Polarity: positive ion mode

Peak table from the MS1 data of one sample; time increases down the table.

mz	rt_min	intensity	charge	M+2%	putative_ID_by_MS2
83.061	0.20	4.6e6	1	-
83.061	0.30	3.7e6	-	-
95.061	0.33	8.2e5	-	-	C5H7N2+
81.045	0.40	1.0e6	-	-
95.061	0.44	7.9e5	-	-	C5H7N2+
95.061	0.79	8.2e5	-	-	C5H7N2+
95.061	0.98	8.2e5	-	-	C5H7N2+
421.317	1.63	2.9e6	1	-
458.311	1.63	8.9e5	-	-
904.589	1.63	8.6e5	1	-
393.285	1.66	2.8e8	1	3
376.259	1.66	1.1e8	1	3	C21H34N3O3+
768.537	1.66	1.7e7	1	15
402.248	1.66	2.4e6	1	-
400.269	1.66	1.4e6	-	-
330.264	1.66	1.3e6	-	-
81.045	1.66	1.3e6	-	-
291.185	1.66	1.2e6	-	-
472.290	1.66	1.1e6	-	-
444.258	1.66	1.1e6	-	-
751.510	1.66	1.1e6	1	-
297.242	1.66	1.1e6	-	-
402.285	1.66	1.1e6	-	-
486.306	1.66	8.2e5	-	-
490.301	1.66	8.1e5	-	-
442.280	1.66	7.9e5	-	-
360.238	1.69	2.6e6	1	-
416.264	1.69	2.3e6	1	-
432.258	1.69	2.0e6	1	-
342.227	1.69	1.9e6	-	-
393.264	1.69	1.9e6	-	-
393.259	1.69	1.9e6	-	-
430.243	1.69	1.5e6	-	-
446.274	1.69	1.5e6	-	-
448.254	1.69	1.4e6	-	-
378.212	1.69	1.4e6	1	-
313.237	1.69	1.4e6	-	-
386.254	1.69	1.4e6	-	-
414.248	1.69	1.3e6	-	-
344.243	1.69	1.3e6	-	-
404.264	1.69	1.2e6	-	-
330.227	1.69	1.2e6	-	-
400.232	1.69	1.2e6	-	-
458.274	1.69	1.1e6	-	-
830.553	1.69	1.1e6	1	-
430.279	1.69	1.1e6	-	-
428.264	1.69	1.1e6	-	-
460.290	1.69	1.1e6	-	-
488.285	1.69	1.0e6	-	-
398.253	1.69	9.4e5	-	-
474.269	1.69	9.0e5	-	-
97.065	1.69	8.9e5	-	-
462.269	1.69	8.8e5	-	-
460.254	1.69	8.5e5	-	-
272.222	1.69	8.3e5	-	-
446.238	1.69	8.3e5	-	-
434.238	1.69	8.1e5	-	-
309.206	1.69	7.9e5	-	-
302.196	1.72	7.2e6	1	-
376.234	1.72	4.1e6	1	-
316.175	1.72	4.0e6	1	-
358.222	1.72	4.0e6	1	-
374.217	1.72	3.3e6	1	-
388.233	1.72	2.9e6	1	-
790.559	1.72	2.6e6	1	22
346.222	1.72	2.5e6	1	-
362.217	1.72	2.5e6	-	-
288.217	1.72	2.3e6	-	-
372.238	1.72	2.1e6	1	-
404.228	1.72	2.0e6	-	-
418.243	1.72	1.9e6	-	-
390.248	1.72	1.8e6	-	-
255.195	1.72	1.7e6	-	-
271.190	1.72	1.6e6	-	-
325.201	1.72	1.5e6	1	-
253.180	1.72	1.4e6	-	-
374.254	1.72	1.3e6	-	-
416.227	1.72	1.3e6	-	-
341.196	1.72	1.3e6	-	-
328.212	1.72	1.3e6	-	-
272.185	1.72	1.2e6	-	-
372.201	1.72	1.2e6	-	-
386.217	1.72	1.1e6	-	-
402.212	1.72	1.0e6	-	-
313.201	1.72	9.7e5	-	-
418.280	1.72	9.6e5	-	-
283.190	1.72	9.2e5	-	-
327.217	1.72	9.2e5	-	-
356.206	1.72	9.2e5	-	-
370.222	1.72	9.1e5	-	-
286.201	1.72	8.9e5	-	-
376.197	1.72	8.7e5	-	-
342.191	1.72	8.6e5	-	-
420.259	1.72	8.4e5	-	-
870.547	1.72	7.7e5	1	-
318.191	1.75	1.1e7	1	-
258.170	1.75	7.2e6	1	-	C13H24NO4+
334.186	1.75	4.3e6	1	-	C15H28NO7+
256.154	1.75	3.8e6	1	-
253.143	1.75	3.4e6	-	-
270.170	1.75	3.1e6	-	-
316.212	1.75	3.0e6	1	-
300.180	1.75	2.9e6	1	-
297.169	1.75	2.9e6	1	-
239.128	1.75	2.7e6	1	-
330.191	1.75	2.4e6	1	-
314.196	1.75	2.2e6	1	-
344.206	1.75	2.2e6	1	-
195.138	1.75	2.2e6	-	-
390.212	1.75	2.0e6	1	-
360.201	1.75	2.0e6	-	-
269.174	1.75	1.9e6	1	-
244.154	1.75	1.9e6	-	-
255.159	1.75	1.8e6	-	-
299.185	1.75	1.8e6	-	-
251.164	1.75	1.8e6	-	-
346.186	1.75	1.6e6	-	-
392.228	1.75	1.6e6	1	-
111.081	1.75	1.5e6	-	-
230.175	1.75	1.5e6	-	-
311.185	1.75	1.5e6	-	-
295.190	1.75	1.4e6	-	-
193.122	1.75	1.3e6	-	-
298.165	1.75	1.3e6	-	-
155.107	1.75	1.1e6	-	-
274.201	1.75	1.1e6	-	-
854.552	1.75	1.1e6	1	-
279.159	1.75	1.0e6	-	-
181.122	1.75	9.8e5	-	-
235.133	1.75	9.6e5	-	-
355.211	1.75	8.7e5	-	-
339.180	1.75	8.2e5	-	-
295.154	1.75	8.2e5	-	-
237.185	1.75	8.1e5	-	-
364.233	1.75	7.9e5	-	-
353.196	1.75	7.7e5	-	-
274.165	1.77	2.2e7	1	-	C13H24NO5+
123.081	1.77	6.6e6	1	-	C8H11O+
332.206	1.77	6.1e6	1	-
272.149	1.77	5.3e6	1	-
269.138	1.77	3.4e6	1	-
121.101	1.77	2.2e6	-	-
246.170	1.77	1.9e6	-	-
526.293	1.77	1.9e6	1	-
257.138	1.77	1.7e6	-	-
211.133	1.77	1.7e6	-	-
123.117	1.77	1.7e6	-	-
167.107	1.77	1.6e6	-	-
315.180	1.77	1.6e6	-	-
281.175	1.77	1.5e6	1	-
137.096	1.77	1.5e6	-	-
332.170	1.77	1.5e6	-	-
237.148	1.77	1.3e6	-	-
115.076	1.77	1.3e6	-	-
314.160	1.77	1.3e6	-	-
118.065	1.77	1.2e6	-	-
265.143	1.77	1.2e6	-	-
281.138	1.77	1.1e6	-	-
119.086	1.77	1.0e6	-	-
313.164	1.77	1.0e6	-	-
788.542	1.77	1.0e6	-	-
197.117	1.77	1.0e6	-	-
502.291	1.77	9.3e5	-	-
334.222	1.77	8.8e5	-	-
304.212	1.77	8.7e5	-	-
221.117	1.77	8.0e5	-	-
290.196	1.77	7.9e5	-	-
151.112	1.77	7.8e5	-	-
772.548	1.77	7.8e5	1	-
288.180	1.80	5.7e6	1	-
568.339	1.80	4.9e6	1	-	LPC 22:6, C30H50NO7P [M+H]+
426.357	1.80	4.9e6	1	-	C25H48NO4+
286.165	1.80	4.1e6	1	-
267.159	1.80	3.0e6	1	-	C15H23O4+
482.324	1.80	2.9e6	1	-
283.154	1.80	2.2e6	1	-
320.206	1.80	1.9e6	-	-
179.107	1.80	1.7e6	-	-
327.180	1.80	1.5e6	-	-
271.154	1.80	1.4e6	1	57
480.308	1.80	1.4e6	-	-
251.128	1.80	1.3e6	-	-
406.243	1.80	1.2e6	-	-
165.091	1.80	1.2e6	-	-
195.102	1.80	1.1e6	-	-
546.355	1.80	1.1e6	1	-
299.149	1.80	1.0e6	-	-
139.112	1.80	9.3e5	-	-
113.060	1.80	8.1e5	-	-
478.292	1.80	8.1e5	-	-
329.195	1.80	8.0e5	-	-
522.356	1.83	7.7e6	1	-
544.339	1.83	5.5e6	1	-
454.292	1.83	4.5e6	1	-	LPE 16:0, C21H44NO7P [M+H]+
169.086	1.83	3.0e6	1	-	C9H13O3+
285.169	1.83	2.9e6	1	28
424.342	1.83	2.9e6	1	-
255.122	1.83	2.7e6	1	-	C13H19O5+
398.326	1.83	2.5e6	1	-
260.149	1.83	2.2e6	-	-
241.143	1.83	1.7e6	-	-
163.112	1.83	1.5e6	-	-
260.185	1.83	1.4e6	-	-
227.128	1.83	1.2e6	-	-
243.159	1.83	1.1e6	-	-
209.117	1.83	9.9e5	-	-
109.065	1.83	8.6e5	-	-
284.185	1.83	8.3e5	-	-
496.339	1.85	7.8e7	1	5	LPC 16:0, C24H50NO7P [M+H]+
524.371	1.85	2.6e7	1	5	LPC 18:0, C26H54NO7P [M+H]+
290.160	1.85	1.6e7	1	-
520.339	1.85	1.6e7	1	-	LPC 18:2, C26H50NO7P [M+H]+
400.342	1.85	6.4e6	1	5	C23H46NO4+
348.201	1.85	4.4e6	1	-	C16H30NO7+
230.084	1.85	3.3e6	-	-	C10H16NO3S+
336.201	1.85	2.3e6	-	-
494.324	1.85	2.0e6	1	-
302.160	1.85	1.6e6	-	-
287.149	1.85	1.5e6	-	-
350.217	1.85	1.2e6	-	-
991.671	1.85	1.2e6	1	-
223.133	1.85	1.1e6	-	-
510.355	1.85	8.7e5	1	-
822.563	1.85	8.3e5	-	-
304.175	1.88	9.7e6	1	-	C14H26NO6+
372.310	1.88	2.5e6	1	-
276.180	1.88	1.8e6	1	-
774.563	1.88	1.6e6	1	-	C42H81NO9P+
428.373	1.88	1.5e6	1	-
370.295	1.88	1.4e6	-	-
153.091	1.88	1.4e6	-	-
306.191	1.88	1.1e6	-	-
262.165	1.88	9.8e5	-	-
442.353	1.88	9.7e5	-	-
301.164	1.88	8.9e5	-	-
292.139	1.88	8.9e5	-	-
276.144	1.91	1.7e7	1	-	C12H22NO6+
533.325	1.91	4.5e6	1	-
183.102	1.91	2.2e6	1	-
241.107	1.91	1.6e6	-	-
344.279	1.91	1.2e6	-	-
416.337	1.91	1.2e6	-	-
171.101	1.91	9.9e5	-	-
232.154	1.91	8.5e5	-	-
288.144	1.91	7.7e5	-	-
139.075	1.94	5.7e6	1	-
221.074	1.94	3.1e6	1	-
292.175	1.94	1.9e6	-	-
306.154	1.94	1.7e6	-	-
156.138	1.94	1.3e6	-	-
320.170	1.94	1.3e6	-	-
225.112	1.94	1.3e6	-	-
248.149	1.94	1.1e6	-	-
243.123	1.94	1.0e6	-	-
316.248	1.94	9.0e5	-	-
278.105	1.97	2.5e6	-	-
213.112	1.97	1.7e6	-	-
258.133	1.97	1.5e6	-	-	C12H20NO5+
181.086	1.97	9.1e5	-	-
229.107	1.97	8.6e5	-	-
125.060	1.97	7.9e5	-	-
234.133	2.00	3.4e6	1	-	C10H20NO5+
218.139	2.00	2.1e6	-	-	C10H20NO4+
202.180	2.00	1.8e6	-	-
227.091	2.00	1.7e6	-	-
278.084	2.00	1.4e6	-	-
199.096	2.00	1.1e6	-	-
186.112	2.00	9.8e5	-	-
502.221	2.00	8.7e5	-	-
230.139	2.00	8.6e5	-	-
246.133	2.00	8.1e5	-	-
201.112	2.00	8.0e5	-	-
84.285	2.02	8.7e5	-	-
464.206	2.05	9.6e5	1	-
155.070	2.08	8.2e5	-	-
86.951	2.08	8.1e5	-	-
804.553	2.11	1.2e6	1	-
764.522	2.11	1.0e6	1	-	C43H75NO8P+
195.059	2.14	3.3e6	1	-
780.553	2.14	2.8e6	1	-
166.086	2.14	2.2e6	1	-	C9H12NO2+
680.480	2.14	1.0e6	1	-
171.113	2.14	9.3e5	-	-	C8H15N2O2+
830.569	2.14	9.1e5	1	-
806.568	2.17	2.3e7	1	23	PC 38:6, C46H80NO8P [M+H]+
756.553	2.17	4.4e6	1	-
832.584	2.17	2.6e6	1	-
89.618	2.17	1.3e6	-	-
215.978	2.17	1.1e6	-	-
782.568	2.20	1.8e7	1	-
138.091	2.20	1.4e6	1	-	C8H12NO+
86.951	2.20	9.5e5	-	-
218.175	2.20	8.0e5	-	-	C11H24NO3+
264.144	2.20	7.9e5	-	-
152.071	2.24	8.1e5	1	-
732.553	2.27	1.1e6	-	-
758.568	2.30	2.9e7	1	18	PC 34:2, C42H80NO8P [M+H]+
298.097	2.30	1.6e7	1	5	5'-methylthioadenosine, C11H15N5O3S [M+H]+
810.600	2.30	2.3e6	-	-	PC 38:4, C46H84NO8P [M+H]+
84.285	2.30	1.6e6	-	-
136.062	2.30	1.5e6	1	-
118.086	2.33	2.3e6	-	-
226.111	2.33	2.0e6	1	-
835.603	2.33	1.1e6	1	-
185.081	2.33	8.7e5	-	-
250.128	2.36	7.9e5	1	-	C10H20NO6+
83.061	2.39	1.2e7	-	-
151.032	2.39	3.8e6	1	5
124.059	2.44	2.3e6	1	-
786.599	2.48	2.0e6	1	-	PC 36:2, C44H84NO8P [M+H]+
118.086	2.51	2.6e6	-	-
834.599	2.51	2.0e6	-	-	PC 40:6, C48H84NO8P [M+H]+
167.093	2.54	2.5e6	1	4
811.603	2.54	1.1e6	-	-
164.082	2.54	9.1e5	1	-
123.055	2.57	7.2e7	1	-
761.585	2.57	1.8e6	1	-
124.052	2.57	1.3e6	1	-
153.066	2.60	1.3e6	1	-	C7H9N2O2+
81.045	2.73	1.4e6	-	-
250.093	2.76	2.6e6	1	-
83.061	2.79	1.1e7	-	-
118.086	2.82	2.6e6	-	-
172.097	2.82	1.1e6	1	-
224.128	2.94	9.4e5	1	-	C12H18NO3+
174.112	2.97	9.4e5	1	-	C8H16NO3+
232.154	3.01	4.2e6	1	-	C11H22NO4+
118.086	3.01	2.7e6	-	-
210.116	3.01	1.3e6	-	-
240.102	3.01	1.1e6	-	-
156.102	3.01	8.8e5	1	-	C8H14NO2+
81.045	3.04	1.4e6	-	-
230.084	3.13	1.0e7	1	4	C10H16NO3S+
118.086	3.13	3.0e6	-	-
171.149	3.16	5.7e7	1	-	C9H19N2O+
123.055	3.16	2.4e6	-	-	C6H6N2O [M+H]+
180.102	3.19	7.3e6	-	-
154.123	3.19	1.3e6	1	-	C9H16NO+
268.104	3.23	9.4e6	1	1
181.105	3.29	8.7e5	-	-
81.045	3.32	1.3e6	-	-
276.180	3.35	8.4e5	1	-	CAR 6:0;O, C13H25NO5 [M+H]+
83.061	3.41	1.1e7	-	-
225.123	3.41	9.0e5	-	-	C11H17N2O3+
250.128	3.50	3.2e6	1	7	C10H20NO6+
200.092	3.50	1.2e6	1	-	C9H14NO4+
210.112	3.50	8.0e5	-	-
136.062	3.54	1.5e7	1	-	C5H6N5+
123.056	3.54	2.0e6	-	-	C6H6N2O [M+H]+
191.048	3.54	1.3e6	1	6	C6H11N2O3S+
118.086	3.57	3.0e6	-	-
279.152	3.60	2.3e6	1	5	C15H23N2OS+
241.154	3.60	8.2e5	-	-	C12H21N2O3+
220.118	3.63	5.0e6	1	-
218.139	3.66	2.3e7	1	3
160.097	3.66	1.2e7	1	-
146.117	3.66	3.2e6	1	-	C7H16NO2+
144.065	3.66	1.2e6	-	-
115.087	3.72	1.1e7	1	-	C5H11N2O+
114.066	3.76	8.5e6	1	-
160.133	3.76	2.0e6	-	-
158.118	3.79	5.5e6	1	-
196.097	3.79	8.2e5	1	-
146.081	3.82	4.9e6	1	1
263.157	3.88	5.0e6	1	2
141.066	3.88	2.2e6	-	-
166.086	3.94	3.0e7	1	-	C9H12NO2+
120.081	3.94	1.5e7	1	-	C8H10N+
144.102	3.94	3.0e6	-	-
276.144	3.94	1.6e6	1	8
294.154	3.97	5.3e6	1	-
129.102	4.00	2.1e6	1	-
88.079	4.03	1.1e6	-	-
88.076	4.06	1.3e8	1	-
86.097	4.06	1.3e6	-	-
174.149	4.12	1.4e6	-	-	C9H20NO2+
180.032	4.14	2.2e6	-	-	C5H10NO4S+
133.099	4.18	1.5e6	-	-
137.046	4.20	1.1e7	1	-
212.095	4.20	5.6e6	1	-	C7H18NO4S+
262.165	4.20	2.2e6	-	-	CAR 5:0;O, C12H23NO5 [M+H]+
144.102	4.24	1.0e7	1	-	C7H14NO2+
206.127	4.24	2.1e6	1	-
112.051	4.24	1.1e6	-	-
133.099	4.27	2.2e6	-	-
204.115	4.27	1.8e6	1	-
81.045	4.27	1.3e6	-	-
83.061	4.30	9.4e6	-	-
86.097	4.30	7.2e6	1	-	C5H12N+
88.076	4.30	5.8e6	-	-
204.133	4.30	2.0e6	-	-
119.090	4.30	1.7e6	-	-
204.131	4.30	1.7e6	-	-
173.128	4.30	1.4e6	-	-
85.029	4.30	1.0e6	-	-
205.121	4.30	9.8e5	-	-
204.123	4.33	3.0e8	1	-	C9H18NO4+
132.102	4.33	8.4e7	1	-
198.087	4.33	1.7e6	-	-	N-Acetylhistidine, C8H11N3O3 [M+H]+
162.076	4.33	1.1e6	-	-
